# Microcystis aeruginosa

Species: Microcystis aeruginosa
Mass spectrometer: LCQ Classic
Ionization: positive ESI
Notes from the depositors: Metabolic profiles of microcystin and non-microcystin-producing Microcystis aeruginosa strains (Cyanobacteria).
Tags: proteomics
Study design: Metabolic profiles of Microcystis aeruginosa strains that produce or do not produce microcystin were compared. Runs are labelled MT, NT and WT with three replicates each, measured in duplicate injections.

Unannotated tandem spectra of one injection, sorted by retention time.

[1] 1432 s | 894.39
**> 25 %** 539.1973 / 540.1970 / 614.9827
**5–25 %** 582.4846 / 614.1919 / 616.0508

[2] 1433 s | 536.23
**> 25 %** 444.0042
**5–25 %** 185.2072 / 253.9881 / 429.0792 / 479.8165 / 521.4584

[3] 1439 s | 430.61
**> 25 %** 226.5505 / 362.5043
**5–25 %** 294.6309 / 361.8363

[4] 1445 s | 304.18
**> 25 %** 91.0679 / 212.0684

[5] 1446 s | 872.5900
**> 25 %** 533.1259 / 534.1910 / 593.1475 / 594.0865
**5–25 %** 591.9817 / 595.0298

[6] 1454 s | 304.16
**> 25 %** 91.0033 / 212.0831

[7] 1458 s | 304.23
**> 25 %** 212.0334
**5–25 %** 90.8969 / 212.9765

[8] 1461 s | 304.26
**> 25 %** 90.9500 / 211.9953
**5–25 %** 91.8680 / 213.1445
